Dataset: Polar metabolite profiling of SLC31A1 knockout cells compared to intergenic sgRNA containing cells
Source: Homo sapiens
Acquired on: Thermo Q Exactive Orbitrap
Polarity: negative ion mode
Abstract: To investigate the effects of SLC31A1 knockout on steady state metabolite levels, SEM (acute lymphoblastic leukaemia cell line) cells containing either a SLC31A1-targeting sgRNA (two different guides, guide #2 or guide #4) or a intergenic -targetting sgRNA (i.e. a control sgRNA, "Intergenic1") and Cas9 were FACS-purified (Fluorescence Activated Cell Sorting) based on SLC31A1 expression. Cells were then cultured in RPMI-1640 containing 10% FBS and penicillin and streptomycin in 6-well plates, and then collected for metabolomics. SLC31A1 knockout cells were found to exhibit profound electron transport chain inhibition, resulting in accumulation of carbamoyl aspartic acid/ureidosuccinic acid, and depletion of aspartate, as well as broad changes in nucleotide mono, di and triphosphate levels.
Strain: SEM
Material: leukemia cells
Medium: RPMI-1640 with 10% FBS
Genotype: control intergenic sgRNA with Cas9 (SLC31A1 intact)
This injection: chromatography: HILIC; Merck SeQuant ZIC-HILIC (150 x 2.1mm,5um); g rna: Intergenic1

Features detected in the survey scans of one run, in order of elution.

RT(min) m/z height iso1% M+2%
11.95 132.995 2.4e6 - -
11.95 204.980 2.2e6 - -
11.95 128.968 1.4e6 17 17
11.95 292.960 4.9e5 - -
11.95 200.965 4.2e5 - -
11.95 155.947 4.1e5 - -
11.95 113.024 3.9e5 - -
11.95 292.945 3.1e5 - -
11.95 186.969 2.7e5 - -
11.95 191.037 2.7e5 - -
11.95 260.009 2.0e5 - -
11.95 114.020 1.7e5 - -
11.96 261.006 7.1e5 - -
11.96 203.983 5.3e5 - -
11.96 310.971 5.0e5 - -
11.96 291.949 3.2e5 - -
11.96 321.008 2.5e5 - -
11.98 617.155 5.0e5 29 -
11.98 216.980 3.0e5 - -
11.98 228.929 2.8e5 - -
11.98 234.014 2.1e5 - -
11.98 220.954 2.0e5 - -
11.98 611.147 1.9e5 - -
12.00 89.010 1.0e6 - -
12.00 250.950 6.7e5 - -
12.00 110.970 4.1e5 - -
12.00 301.057 3.4e5 - -
12.00 156.944 2.9e5 - -
12.00 126.020 2.7e5 - -
12.00 308.072 2.4e5 - -
12.00 88.997 2.1e5 - -
12.02 328.928 1.2e6 13 -
12.02 336.057 6.6e5 - -
12.02 236.041 3.0e5 - -
12.02 402.995 2.5e5 - -
12.02 308.955 1.9e5 - -
12.04 88.991 1.2e6 - -
12.04 242.031 5.2e5 - -
12.04 714.973 2.2e5 - -
12.04 212.953 2.0e5 - -
